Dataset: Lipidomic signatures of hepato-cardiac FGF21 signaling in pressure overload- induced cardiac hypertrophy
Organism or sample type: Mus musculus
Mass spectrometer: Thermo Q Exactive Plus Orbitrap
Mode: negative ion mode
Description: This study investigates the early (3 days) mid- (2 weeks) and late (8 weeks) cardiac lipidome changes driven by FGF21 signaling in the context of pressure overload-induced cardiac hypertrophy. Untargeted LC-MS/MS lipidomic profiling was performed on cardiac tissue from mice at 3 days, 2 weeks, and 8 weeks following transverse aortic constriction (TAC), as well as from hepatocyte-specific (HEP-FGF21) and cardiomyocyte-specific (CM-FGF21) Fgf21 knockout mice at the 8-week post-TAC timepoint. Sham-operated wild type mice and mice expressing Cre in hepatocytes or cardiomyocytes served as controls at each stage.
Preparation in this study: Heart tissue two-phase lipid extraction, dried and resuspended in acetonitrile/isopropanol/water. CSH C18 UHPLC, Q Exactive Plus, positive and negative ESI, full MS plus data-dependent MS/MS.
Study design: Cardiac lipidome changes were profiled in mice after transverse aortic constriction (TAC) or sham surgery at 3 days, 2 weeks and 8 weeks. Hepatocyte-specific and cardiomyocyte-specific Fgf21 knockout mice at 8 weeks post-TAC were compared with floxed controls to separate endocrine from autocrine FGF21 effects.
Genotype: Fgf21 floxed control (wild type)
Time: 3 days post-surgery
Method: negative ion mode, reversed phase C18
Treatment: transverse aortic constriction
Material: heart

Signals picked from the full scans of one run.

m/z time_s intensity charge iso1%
795.5194 298 1.5e5 1 46
205.0086 299 9.4e4 - -
904.6017 300 7.5e4 - -
722.4988 301 1.2e5 1 61
856.5509 301 3.1e5 1 55
769.5034 302 3.4e5 1 54
218.9880 302 1.5e5 - -
785.5245 303 7.4e4 1 68
821.5352 304 1.1e5 - -
180.9883 304 1.1e5 - -
894.4812 304 7.7e4 - -
399.0267 304 6.7e4 - -
284.9970 305 7.0e4 - -
716.4671 305 6.5e4 - -
772.4939 306 1.2e5 1 38
983.4393 306 6.6e4 - -
749.5457 306 1.8e5 1 45
341.0045 306 1.4e5 - -
392.8386 306 7.4e4 - -
1047.4916 306 6.8e4 1 83
349.0298 306 6.3e4 - -
804.4987 307 2.1e5 1 52
212.9973 307 1.1e5 - -
901.5715 307 1.2e5 - -
245.0042 307 8.9e4 - -
230.9882 307 8.5e4 - -
859.5696 308 8.9e4 - -
195.0065 308 6.6e4 - -
320.9982 308 6.3e4 - -
810.5094 309 2.9e5 1 52
860.5459 309 2.8e5 1 52
250.9948 309 1.3e5 - -
778.5041 309 8.7e4 - -
385.0112 309 6.5e4 - -
373.0111 310 1.4e5 - -
367.0041 310 6.4e4 - -
1146.4049 310 6.4e4 - -
962.5233 311 1.3e5 1 72
192.9884 311 9.7e4 - -
271.0212 311 6.2e4 - -
